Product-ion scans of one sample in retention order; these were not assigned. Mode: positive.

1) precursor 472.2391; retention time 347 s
347.1564, int 100
472.2365, int 95
287.1366, int 83
412.2175, int 47
330.1292, int 32
126.0893, int 28
329.1450, int 26
348.1543, int 22
269.1227, int 20
180.0996, int 18
288.1375, int 17
273.1194, int 15
108.0851, int 14
272.1122, int 13

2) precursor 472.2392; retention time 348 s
287.1380, int 100
347.1566, int 97
472.2369, int 89
412.2203, int 45
348.1650, int 31
329.1473, int 30
288.1349, int 29
330.1316, int 28
269.1246, int 26
345.1380, int 21
272.1249, int 19
413.2204, int 19
284.1308, int 18
107.0490, int 17

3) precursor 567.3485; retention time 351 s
424.2578, int 100
300.1803, int 58
549.3474, int 44
565.3583, int 33
425.2610, int 32
315.1706, int 29
301.1853, int 22
422.2310, int 22
309.1572, int 21
310.1658, int 20
353.0438, int 20
441.2513, int 19
550.3353, int 19
227.1767, int 18

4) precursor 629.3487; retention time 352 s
303.1671, int 100
184.0950, int 26
168.1003, int 24
275.1729, int 20
182.0848, int 18
345.1753, int 18
196.0957, int 17
304.1654, int 17
485.2325, int 16
594.3253, int 16
166.0824, int 16
273.1337, int 15
309.1701, int 14
136.0737, int 14

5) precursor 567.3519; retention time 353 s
424.2579, int 100
549.3368, int 76
300.1829, int 49
299.1728, int 34
550.3422, int 24
425.2604, int 23
565.3795, int 21
315.1654, int 21
422.2431, int 17
146.0697, int 13
441.2675, int 13
442.2741, int 13
157.1326, int 12
285.1567, int 12

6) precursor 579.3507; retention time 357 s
422.2429, int 100
423.2484, int 81
424.2546, int 68
548.3265, int 40
547.3292, int 35
300.1767, int 23
394.2117, int 19
423.3132, int 17
408.2248, int 16
301.1846, int 16
579.3494, int 16
471.2149, int 15
576.2220, int 14
299.1728, int 14

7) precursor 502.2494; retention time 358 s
345.1432, int 100
346.1460, int 21
347.1540, int 18
180.1023, int 12
327.1283, int 12
130.0677, int 10
143.0415, int 10
110.0698, int 10
158.1155, int 9
211.1536, int 8
244.1275, int 8
152.0634, int 7
303.1451, int 7
484.2449, int 7

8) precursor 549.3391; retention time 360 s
300.1804, int 100
299.1735, int 50
301.1846, int 24
549.3417, int 23
425.2649, int 21
424.2557, int 11
426.2686, int 9
547.3519, int 5
227.1514, int 4
257.1663, int 4
302.1861, int 3
410.2492, int 3
173.1198, int 3
136.0753, int 3

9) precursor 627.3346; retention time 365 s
291.1669, int 100
166.0862, int 76
303.1697, int 63
273.1613, int 38
593.3279, int 35
292.1674, int 31
343.1702, int 30
293.1781, int 30
184.0966, int 29
185.1008, int 28
150.0913, int 27
309.1783, int 26
468.2497, int 26
344.1695, int 26

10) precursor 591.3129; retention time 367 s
466.2305, int 100
464.2152, int 49
299.1373, int 38
465.2198, int 29
467.2334, int 28
591.3124, int 25
297.1212, int 15
406.2079, int 10
589.2982, int 8
300.1406, int 7
421.2340, int 6
346.1911, int 6
392.1960, int 5
348.2044, int 5

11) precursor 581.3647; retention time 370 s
424.2558, int 100
300.1810, int 88
549.3375, int 51
299.1703, int 40
425.2576, int 31
550.3401, int 27
422.2442, int 22
426.2612, int 14
579.3430, int 14
581.3668, int 13
301.1841, int 12
404.1959, int 11
285.1593, int 11
423.2455, int 10

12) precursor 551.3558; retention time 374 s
426.2722, int 100
300.1815, int 80
301.1878, int 71
551.3557, int 60
299.1731, int 33
427.2776, int 32
549.3370, int 15
302.1914, int 14
424.2559, int 13
425.2621, int 12
180.1035, int 7
428.2745, int 6
126.0915, int 5
303.1684, int 4

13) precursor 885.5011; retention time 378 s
885.5021, int 100
760.4234, int 19
468.2446, int 17
343.1627, int 16
591.3073, int 14
761.4215, int 11
210.1154, int 11
229.1563, int 10
668.8060, int 9
592.3196, int 9
759.4005, int 9
340.2082, int 9
593.3310, int 9
633.3044, int 9

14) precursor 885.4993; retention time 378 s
885.4997, int 100
760.4130, int 22
883.4950, int 16
592.3053, int 15
468.2397, int 13
523.2296, int 12
155.0672, int 10
469.2460, int 10
343.1609, int 10
253.0449, int 10
159.0407, int 10
229.1582, int 9
152.0723, int 9
326.1503, int 9

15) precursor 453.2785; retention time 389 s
453.2756, int 100
393.2627, int 30
406.2983, int 30
351.2396, int 25
375.2435, int 23
451.2773, int 23
157.0646, int 18
119.0865, int 18
267.1018, int 17
407.3059, int 17
263.1650, int 15
237.1172, int 15
241.1871, int 14
166.0845, int 14

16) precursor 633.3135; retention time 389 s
315.1647, int 100
633.3166, int 27
299.1339, int 22
136.0739, int 18
255.1357, int 17
316.1666, int 17
297.1521, int 16
313.1527, int 15
631.2798, int 15
351.1687, int 15
372.0312, int 14
168.1038, int 14
215.1742, int 13
201.1195, int 12

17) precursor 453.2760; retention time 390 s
453.2763, int 100
393.2545, int 17
406.3004, int 14
110.0678, int 13
351.2501, int 13
147.1197, int 12
150.0880, int 11
407.3090, int 10
197.1293, int 10
434.2155, int 10
108.0866, int 10
451.2664, int 9
157.0566, int 9
107.0469, int 9

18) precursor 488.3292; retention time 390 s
428.3100, int 100
271.2027, int 49
429.3100, int 45
488.3290, int 33
410.2964, int 32
161.1318, int 31
381.2732, int 29
156.0985, int 26
470.3140, int 19
272.2043, int 18
168.0990, int 17
361.1731, int 17
411.3015, int 16
345.1472, int 13

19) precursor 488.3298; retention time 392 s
428.3090, int 100
271.2014, int 55
381.2727, int 49
488.3293, int 46
429.3109, int 32
161.1307, int 26
382.2824, int 22
470.3148, int 22
128.0680, int 21
410.3009, int 21
204.0633, int 19
159.1172, int 19
165.0876, int 18
178.1242, int 17

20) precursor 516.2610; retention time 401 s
345.1389, int 100
359.1554, int 48
484.2336, int 48
152.1041, int 33
360.1584, int 29
347.1515, int 18
346.1384, int 17
485.2347, int 16
271.0990, int 14
177.1086, int 11
287.1351, int 11
161.1295, int 10
272.1136, int 10
361.1686, int 10

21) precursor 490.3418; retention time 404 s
430.3259, int 100
490.3456, int 70
273.2153, int 39
431.3285, int 38
412.3119, int 28
255.2051, int 27
383.2874, int 23
472.3372, int 18
161.1277, int 17
161.0927, int 15
178.1196, int 13
159.1136, int 13
121.0671, int 10
179.1344, int 10

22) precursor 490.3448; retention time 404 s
430.3241, int 100
490.3415, int 76
273.2176, int 46
255.2087, int 44
383.2880, int 42
412.3165, int 41
431.3263, int 32
121.0654, int 19
472.3398, int 17
384.2887, int 14
430.3813, int 12
179.1015, int 12
274.2201, int 12
413.3161, int 11

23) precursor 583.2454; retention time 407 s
297.1202, int 100
583.2445, int 70
299.1375, int 43
166.0840, int 24
269.1259, int 22
581.3323, int 22
126.0922, int 22
298.1270, int 20
227.1207, int 20
146.0898, int 17
130.0665, int 15
271.1295, int 15
297.1711, int 15
177.1072, int 15

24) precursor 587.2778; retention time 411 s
299.1343, int 100
587.2766, int 64
297.1177, int 24
585.2676, int 19
301.1601, int 15
155.0634, int 14
300.1373, int 13
512.2391, int 13
584.2681, int 11
298.1210, int 11
180.0975, int 10
464.3221, int 10
237.1305, int 10
540.2267, int 10

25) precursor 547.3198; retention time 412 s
422.2369, int 100
255.1447, int 39
423.2390, int 34
547.3199, int 30
256.1478, int 11
424.2452, int 7
362.2212, int 5
372.2219, int 3
271.1382, int 2
133.0907, int 2
545.3450, int 2
303.1671, int 2
404.2245, int 2

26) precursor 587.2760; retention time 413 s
299.1360, int 100
587.2784, int 53
300.1388, int 28
585.2684, int 23
297.1171, int 21
281.1239, int 17
155.0681, int 14
180.0913, int 13
255.1463, int 12
527.3253, int 11
462.6576, int 11
462.2558, int 11
204.1199, int 10
153.0463, int 10

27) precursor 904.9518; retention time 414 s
215.1358, int 100
302.1648, int 34
216.1392, int 29
120.0813, int 27
187.1418, int 27
212.0995, int 21
126.0545, int 19
375.1930, int 18
169.1285, int 17
173.0733, int 16
205.1005, int 16
138.0517, int 16
267.1484, int 16
269.1173, int 14

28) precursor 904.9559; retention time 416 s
215.1366, int 100
216.1444, int 39
212.1034, int 28
204.0796, int 27
438.2599, int 25
608.2034, int 23
120.0803, int 23
389.1593, int 21
530.6165, int 21
524.2414, int 20
332.1682, int 19
187.1391, int 19
163.0489, int 18
541.1537, int 18

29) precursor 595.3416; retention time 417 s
180.0993, int 100
470.2549, int 40
345.1756, int 36
595.3489, int 23
303.1689, int 20
471.2575, int 17
168.1008, int 14
210.1105, int 13
255.1118, int 13
239.1114, int 13
315.1709, int 13
581.2748, int 12
328.1567, int 12
196.1018, int 12

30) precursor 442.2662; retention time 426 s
315.1675, int 100
302.1583, int 86
442.2691, int 70
317.1837, int 45
316.1725, int 39
138.0920, int 25
301.1535, int 23
244.1349, int 22
150.0907, int 22
285.1591, int 21
137.0665, int 21
318.1944, int 21
303.1643, int 20
255.1179, int 20

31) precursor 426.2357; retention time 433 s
301.1502, int 100
424.2818, int 32
179.1420, int 19
302.1574, int 19
257.1608, int 16
146.0896, int 16
283.1381, int 14
147.1161, int 14
208.1372, int 14
347.1264, int 14
331.0226, int 12
135.1212, int 11
397.2018, int 11
232.0954, int 11

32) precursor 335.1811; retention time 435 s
335.1775, int 100
141.0014, int 29
171.1171, int 24
213.1630, int 20
216.0837, int 19
163.1464, int 18
241.1953, int 17
147.1211, int 17
173.1313, int 17
184.0520, int 17
148.1113, int 17
207.0825, int 17
137.0250, int 16
211.0526, int 16

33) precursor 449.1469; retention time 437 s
414.2964, int 100
393.0823, int 64
337.0227, int 61
339.2672, int 43
201.1631, int 31
175.1465, int 29
338.0303, int 27
415.3029, int 24
321.2569, int 24
158.0794, int 23
147.1174, int 22
199.1477, int 22
131.0868, int 21
187.1478, int 21

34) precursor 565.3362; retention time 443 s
291.1679, int 100
273.1595, int 60
122.0972, int 53
150.0914, int 27
309.1798, int 22
245.1622, int 21
565.3378, int 19
255.1466, int 19
292.1756, int 18
274.1613, int 18
149.0838, int 16
271.1415, int 16
175.1609, int 16
275.1779, int 15

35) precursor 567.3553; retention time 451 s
150.0924, int 100
275.1764, int 89
293.1849, int 68
124.1112, int 48
276.1805, int 40
291.1725, int 24
249.1934, int 22
151.0953, int 19
440.2530, int 19
122.0990, int 17
157.0936, int 17
311.2032, int 17
166.0863, int 15
247.1824, int 15

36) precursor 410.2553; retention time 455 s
327.2711, int 100
159.1187, int 92
355.2583, int 88
233.1282, int 78
190.1526, int 77
135.1131, int 76
263.1982, int 75
107.0892, int 72
147.1212, int 69
121.1036, int 68
171.1132, int 65
260.1663, int 65
275.1552, int 62
95.0869, int 61

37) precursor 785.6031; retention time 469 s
357.2827, int 100
373.2763, int 72
355.2698, int 42
391.2891, int 40
358.2865, int 39
339.2737, int 37
309.2598, int 37
375.2918, int 34
374.2807, int 29
215.1817, int 25
356.2766, int 23
393.2707, int 22
187.1460, int 19
357.3470, int 17

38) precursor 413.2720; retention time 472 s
413.2711, int 100
119.0870, int 11
135.0837, int 4
155.0102, int 3
357.2824, int 3
161.1349, int 2
167.1056, int 2
135.1190, int 2
211.1485, int 1
159.0788, int 1
288.1235, int 1
107.0890, int 1
126.0973, int 1
147.1170, int 1

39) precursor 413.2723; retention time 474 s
413.2714, int 100
119.0875, int 21
105.0702, int 4
135.0819, int 4
175.1557, int 3
107.0876, int 3
155.0093, int 3
133.0693, int 2
98.9848, int 2
357.2869, int 2
169.1008, int 2
243.2134, int 2
411.1851, int 2
273.2258, int 2

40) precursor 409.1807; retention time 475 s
409.1783, int 100
309.2597, int 69
149.1359, int 24
373.2803, int 23
355.2679, int 21
133.1044, int 16
147.1208, int 16
215.1799, int 15
199.1499, int 14
356.2672, int 12
337.2587, int 11
145.1020, int 10
247.1641, int 9
339.2195, int 9

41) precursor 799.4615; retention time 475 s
409.1810, int 100
413.2712, int 74
410.1831, int 26
373.2780, int 13
391.2899, int 13
392.2917, int 8
355.2691, int 7
414.2811, int 6
407.2466, int 4
411.1879, int 4
411.2512, int 4
374.2855, int 4
387.1990, int 3
431.2903, int 3

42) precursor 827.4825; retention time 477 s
437.1985, int 100
438.2036, int 35
439.2043, int 12
373.2797, int 4
437.2723, int 3
303.1217, int 3
355.2667, int 3
351.1981, int 3
175.1115, int 2
436.2482, int 2
391.2906, int 2
409.1753, int 2
413.2665, int 2
356.2721, int 2

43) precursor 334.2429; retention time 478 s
334.2400, int 100
123.0484, int 40
105.0766, int 25
91.0543, int 19
147.1162, int 17
189.1686, int 17
143.0562, int 17
199.8632, int 16
216.1406, int 16
303.2481, int 16
107.0535, int 15
149.0689, int 15
199.0883, int 15
282.2351, int 15

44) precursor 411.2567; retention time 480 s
411.2558, int 100
119.0881, int 30
409.1835, int 9
147.1192, int 7
310.2582, int 7
91.0581, int 6
135.0807, int 5
338.2640, int 5
107.0888, int 4
261.1116, int 4
205.0929, int 4
99.0523, int 4
319.2483, int 4
357.2847, int 4

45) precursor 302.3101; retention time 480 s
302.3086, int 100
284.2989, int 27
102.0914, int 6
231.0999, int 5
106.0901, int 5
285.3067, int 4
175.1431, int 4
136.1171, int 4
156.0659, int 4
266.1140, int 4
170.0768, int 4
172.0814, int 4
232.1366, int 3
173.0942, int 3

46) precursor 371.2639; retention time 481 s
268.2674, int 100
145.1032, int 35
269.2664, int 24
265.1531, int 21
337.2582, int 19
143.0880, int 19
213.1654, int 18
197.1329, int 16
283.1649, int 16
355.2658, int 16
133.1022, int 15
325.2559, int 15
298.2308, int 14
147.1169, int 14

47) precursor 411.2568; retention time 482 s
119.0877, int 100
411.2568, int 79
105.0736, int 15
135.0840, int 11
107.0874, int 10
145.1055, int 10
133.0690, int 9
409.1751, int 8
112.0780, int 7
118.0498, int 7
308.2346, int 7
179.0767, int 6
201.1293, int 6
367.3179, int 6

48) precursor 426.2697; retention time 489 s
285.2464, int 100
254.2510, int 23
286.2509, int 21
161.1343, int 18
229.2243, int 14
173.1419, int 12
365.2116, int 11
145.1040, int 11
255.2520, int 11
155.0094, int 10
246.0878, int 9
283.1704, int 9
183.1461, int 9
306.2023, int 9

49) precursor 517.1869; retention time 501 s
517.1860, int 100
431.2567, int 7
219.0418, int 5
449.2661, int 5
515.3686, int 5
467.2743, int 5
223.1702, int 4
273.1606, int 4
405.1456, int 4
249.0531, int 4
191.1966, int 4
265.1386, int 4
286.1606, int 4
450.2790, int 4

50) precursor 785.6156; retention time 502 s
357.2898, int 100
358.2926, int 26
339.2769, int 10
375.2997, int 4
359.2961, int 4
195.1439, int 4
215.1844, int 4
243.2171, int 3
321.2694, int 3
340.2810, int 2

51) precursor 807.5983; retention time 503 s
415.2944, int 100
416.2978, int 29
433.3047, int 13
357.2890, int 8
434.3075, int 5
417.3010, int 4
413.2791, int 3

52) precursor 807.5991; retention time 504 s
415.2944, int 100
416.2964, int 29
433.3048, int 14
357.2878, int 6
413.2794, int 6
417.3001, int 4
434.3074, int 4
358.2930, int 3

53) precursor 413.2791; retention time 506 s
119.0901, int 100
413.2791, int 23
135.0852, int 22
107.0901, int 14
133.0688, int 9
120.0924, int 6
337.2609, int 4
357.2910, int 3
91.0585, int 3
247.1729, int 3
105.0752, int 3
103.0572, int 3
111.0489, int 2
117.0735, int 2

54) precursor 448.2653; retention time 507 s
132.0159, int 100
448.2633, int 45
402.2578, int 27
192.0376, int 21
157.1064, int 17
342.2368, int 15
403.2603, int 15
146.0321, int 13
133.1059, int 13
388.2407, int 13
105.0732, int 12
107.0902, int 12
169.1073, int 12
173.1384, int 12

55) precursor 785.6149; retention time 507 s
357.2893, int 100
358.2919, int 25
355.2742, int 11
339.2774, int 9
359.2943, int 7
195.1439, int 6
215.1852, int 6
373.2835, int 5
356.2767, int 4
337.2605, int 4
374.2919, int 3
243.2179, int 3
437.2075, int 3
247.1763, int 3

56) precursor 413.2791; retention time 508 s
119.0901, int 100
413.2794, int 27
135.0849, int 22
107.0891, int 11
120.0925, int 8
133.0705, int 6
91.0586, int 5
358.2877, int 4
135.1193, int 4
213.1703, int 4
357.2877, int 3
147.1180, int 3
159.1249, int 3
108.0934, int 3

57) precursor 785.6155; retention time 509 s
357.2898, int 100
358.2934, int 43
355.2763, int 12
339.2773, int 11
215.1842, int 8
373.2836, int 7
375.2996, int 7
337.2657, int 6
247.1807, int 5
437.2068, int 5
321.2686, int 5
201.1679, int 5
189.1721, int 4
243.2197, int 4

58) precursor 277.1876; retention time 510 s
137.0655, int 100
107.0888, int 37
157.1051, int 33
184.1012, int 29
191.1090, int 22
161.0989, int 21
109.0649, int 20
225.1366, int 20
119.0867, int 19
151.0858, int 19
168.0892, int 19
169.0754, int 18
135.0826, int 17
158.1208, int 17

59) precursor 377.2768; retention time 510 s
357.2894, int 100
215.1853, int 61
107.0891, int 57
135.1209, int 52
133.1048, int 49
247.1781, int 45
175.1552, int 42
377.2778, int 37
201.1701, int 37
147.1222, int 37
149.1368, int 35
187.1550, int 34
161.1363, int 34
358.2932, int 32

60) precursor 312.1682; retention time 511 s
169.0696, int 100
141.0737, int 57
227.0770, int 40
197.0646, int 27
170.0739, int 25
228.0772, int 16
199.0810, int 14
161.0638, int 13
131.0527, int 12
103.0569, int 12
142.0777, int 8
164.1120, int 7
135.0819, int 7
198.0673, int 7

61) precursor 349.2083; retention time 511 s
349.2066, int 100
123.0480, int 35
149.0630, int 10
163.0783, int 10
137.0590, int 10
306.2916, int 7
133.0682, int 7
229.1190, int 7
258.1073, int 6
279.9139, int 6
161.1040, int 6
112.0772, int 6
245.1676, int 6
249.1990, int 6

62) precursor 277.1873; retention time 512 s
137.0635, int 100
109.0677, int 33
107.0887, int 17
135.1175, int 14
143.0675, int 14
111.0469, int 12
133.1080, int 12
145.1554, int 12
149.0258, int 12
105.0735, int 11
249.1363, int 11
204.1116, int 10
225.1538, int 10
131.0827, int 10

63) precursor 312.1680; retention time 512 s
169.0697, int 100
141.0745, int 56
227.0758, int 47
197.0639, int 33
199.0803, int 26
131.0531, int 22
170.0733, int 22
247.1292, int 12
164.1117, int 11
119.0922, int 10
198.0721, int 10
112.0784, int 9
138.0943, int 9
142.0781, int 9

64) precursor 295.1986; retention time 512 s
137.0648, int 100
109.0680, int 18
221.2010, int 12
111.0484, int 12
161.1347, int 11
107.0920, int 11
161.1005, int 10
137.9640, int 9
149.1013, int 9
231.1848, int 9
117.9605, int 9
189.1317, int 9
147.1188, int 8
162.1047, int 8

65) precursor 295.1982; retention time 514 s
137.0649, int 100
97.9942, int 15
161.0974, int 13
169.0690, int 11
225.1420, int 11
109.0721, int 11
133.0697, int 10
265.1674, int 10
196.0928, int 10
229.1127, int 10
149.1369, int 10
231.1830, int 10
245.1391, int 10
277.1935, int 9

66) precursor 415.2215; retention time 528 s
119.0895, int 100
120.0924, int 20
135.0849, int 14
107.0900, int 12
355.2207, int 10
133.0666, int 8
413.2746, int 7
105.0720, int 7
103.0573, int 6
91.0616, int 6
109.1066, int 6
108.1008, int 6
117.0717, int 5
295.2011, int 5

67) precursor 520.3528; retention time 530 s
184.0768, int 100
520.3542, int 39
104.1097, int 25
125.0025, int 14
130.0649, int 13
121.0677, int 12
502.3358, int 10
258.1440, int 9
387.2154, int 9
440.2138, int 9
376.1902, int 8
345.1755, int 8
258.1101, int 8
267.7047, int 7

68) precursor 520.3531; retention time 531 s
184.0787, int 100
104.1122, int 26
520.3537, int 16
125.0024, int 13
502.3515, int 10
185.0818, int 8
517.3596, int 7
201.1292, int 6
517.3954, int 6
139.0520, int 6
258.1195, int 5
56.9051, int 5
163.0169, int 5
166.0673, int 5

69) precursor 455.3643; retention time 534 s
201.1693, int 100
313.2802, int 40
191.1836, int 38
119.0893, int 38
203.1850, int 37
135.1191, int 32
161.1355, int 28
189.1668, int 27
187.1527, int 26
410.3625, int 24
109.1054, int 24
177.1676, int 24
163.1521, int 23
229.2007, int 23

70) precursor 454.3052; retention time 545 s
313.2816, int 100
314.2856, int 26
282.2871, int 20
201.1715, int 10
147.1195, int 7
315.2876, int 6
155.0119, int 6
187.1563, int 6
189.1678, int 6
119.0896, int 4
239.2388, int 4
257.2495, int 4
163.1490, int 4
105.0743, int 4

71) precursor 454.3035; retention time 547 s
313.2811, int 100
314.2856, int 21
282.2872, int 17
201.1662, int 9
155.0150, int 9
189.1656, int 8
145.1037, int 7
313.3491, int 6
216.0674, int 6
95.0885, int 6
211.0357, int 5
191.1853, int 5
105.0745, int 5
155.0757, int 5

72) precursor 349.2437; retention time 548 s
349.2413, int 100
149.1358, int 20
293.1857, int 16
243.1262, int 16
245.0361, int 15
177.0306, int 15
311.2009, int 14
300.0918, int 14
279.0923, int 14
329.2028, int 14
98.9899, int 13
121.1069, int 13
345.3466, int 13
149.1028, int 13

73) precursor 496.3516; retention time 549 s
184.0780, int 100
496.3507, int 18
104.1104, int 18
313.2806, int 8
125.0032, int 7
185.0800, int 7
478.3386, int 5
258.1168, int 4
479.3403, int 3
105.1139, int 2
186.0815, int 2
165.0968, int 2
166.0682, int 2
314.2795, int 2

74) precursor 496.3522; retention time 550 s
184.0783, int 100
104.1108, int 17
496.3505, int 14
185.0815, int 7
125.0027, int 6
313.2814, int 5
478.3391, int 4
258.1166, int 3

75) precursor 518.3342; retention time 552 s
459.2561, int 100
460.2570, int 31
104.1106, int 30
146.9827, int 25
227.1835, int 22
295.2289, int 21
295.1606, int 20
313.2795, int 18
184.0736, int 17
516.3302, int 17
396.0579, int 16
145.0832, int 15
497.3269, int 15
489.3629, int 14

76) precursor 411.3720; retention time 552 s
189.1314, int 100
149.1004, int 82
131.0892, int 34
329.2108, int 27
311.1993, int 24
175.1186, int 22
203.1458, int 21
212.0649, int 19
313.3337, int 18
119.0904, int 18
133.1069, int 18
346.2080, int 18
389.7773, int 18
105.0709, int 18

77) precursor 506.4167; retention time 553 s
506.4171, int 100
104.1107, int 44
132.1060, int 22
231.1354, int 15
147.1279, int 11
184.0803, int 10
137.1361, int 10
331.2353, int 9
329.2125, int 8
453.2044, int 8
486.2854, int 7
227.1866, int 7
504.3669, int 7
176.9752, int 7

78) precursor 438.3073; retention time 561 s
266.2898, int 100
284.2998, int 23
267.2916, int 17
438.3116, int 11
215.1846, int 9
155.0122, int 8
199.1517, int 8
364.2658, int 8
203.1826, int 6
98.9774, int 5
335.1935, int 5
123.1166, int 5
420.2998, int 5
217.1978, int 5

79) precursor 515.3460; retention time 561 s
515.3474, int 100
497.3411, int 64
498.3362, int 33
195.0085, int 25
513.3673, int 25
470.2746, int 24
291.1206, int 23
387.0385, int 20
109.1085, int 19
232.1749, int 19
119.0528, int 18
138.9903, int 18
347.2588, int 18
465.2790, int 18

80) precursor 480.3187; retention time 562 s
165.0954, int 100
104.1102, int 94
339.2959, int 92
184.0784, int 91
125.0025, int 53
340.2981, int 38
133.1044, int 30
105.1136, int 25
308.3071, int 25
166.0704, int 23
293.1761, int 18
205.1273, int 18
166.1013, int 17
386.0771, int 17

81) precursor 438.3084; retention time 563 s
266.2906, int 100
284.3018, int 31
267.2904, int 25
438.3072, int 18
364.2726, int 11
107.0895, int 9
420.2972, int 8
155.0144, int 7
335.1949, int 7
215.1915, int 7
95.0883, int 6
189.1669, int 5
187.1520, int 5
98.9869, int 5

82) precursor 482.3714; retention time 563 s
104.1103, int 100
184.0773, int 94
482.3744, int 52
125.0044, int 36
165.0947, int 28
166.0687, int 10
105.1166, int 9
308.2973, int 9
271.1989, int 8
339.2980, int 8
149.1406, int 7
328.1527, int 7
347.2220, int 7
98.9939, int 6

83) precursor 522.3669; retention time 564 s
184.0783, int 100
104.1107, int 24
522.3678, int 23
339.2970, int 15
125.0040, int 10
165.0954, int 6
105.1137, int 6
185.0798, int 5
199.0424, int 4
245.1559, int 4
128.1087, int 4
504.3560, int 4
145.1071, int 4
135.1192, int 4

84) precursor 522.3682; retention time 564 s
184.0777, int 100
104.1102, int 19
522.3673, int 14
339.2967, int 8
185.0847, int 7
125.0046, int 6
504.3554, int 5
166.0714, int 4
98.9858, int 4
258.1175, int 3
245.1554, int 3
163.1534, int 3
293.2120, int 3
135.1194, int 2

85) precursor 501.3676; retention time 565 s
501.3681, int 100
499.3912, int 15
335.2621, int 11
469.3789, int 10
160.0846, int 9
498.3719, int 8
499.3492, int 8
159.1191, int 8
445.2790, int 7
264.2750, int 7
460.2594, int 7
325.0527, int 7
332.7890, int 6
483.3747, int 6

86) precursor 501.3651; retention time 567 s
501.3668, int 100
499.3851, int 28
293.2122, int 11
104.1082, int 11
445.2792, int 10
184.0772, int 10
499.3483, int 8
416.3315, int 8
232.1114, int 8
136.0742, int 7
219.0539, int 7
264.2776, int 7
493.4076, int 7
247.1815, int 7

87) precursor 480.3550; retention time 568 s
184.0780, int 100
104.1102, int 96
125.0031, int 74
480.3556, int 66
240.1068, int 56
165.0954, int 52
181.0303, int 26
425.3653, int 26
166.0688, int 22
345.2067, int 22
137.1384, int 21
177.0934, int 21
203.1067, int 20
339.2997, int 20

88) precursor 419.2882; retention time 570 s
419.2871, int 100
317.2534, int 13
177.0930, int 10
359.2610, int 9
387.2543, int 7
203.1949, int 7
309.1713, int 7
245.1546, int 7
244.9275, int 7
119.0898, int 7
218.1287, int 7
223.0085, int 7
346.2785, int 6
156.9751, int 6

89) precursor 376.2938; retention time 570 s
123.0472, int 100
376.2944, int 35
163.0801, int 18
303.2013, int 17
285.1936, int 12
95.0905, int 11
107.0552, int 10
111.0465, int 10
124.0549, int 10
95.0548, int 9
187.1583, int 9
171.1196, int 9
151.1160, int 8
185.1018, int 8

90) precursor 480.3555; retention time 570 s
165.0957, int 100
184.0783, int 50
104.1109, int 39
480.3540, int 29
125.0036, int 29
205.1281, int 27
425.3466, int 15
181.0323, int 15
166.0672, int 14
191.1088, int 14
339.2976, int 12
133.1067, int 12
185.0822, int 11
240.1046, int 11

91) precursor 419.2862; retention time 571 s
419.2852, int 100
317.2493, int 17
177.0937, int 12
342.2475, int 11
381.3228, int 11
299.1918, int 9
387.2535, int 9
339.2269, int 9
147.9969, int 9
108.0439, int 8
96.0494, int 8
254.0791, int 7
98.0290, int 7
201.1728, int 7

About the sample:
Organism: Homo sapiens
Instrument: maXis
Study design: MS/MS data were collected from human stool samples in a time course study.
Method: maXis instrument, MS/MS
Material: stool
Project: Human Stool Study from Human Stool
Tags: Human, Time Course, Stool
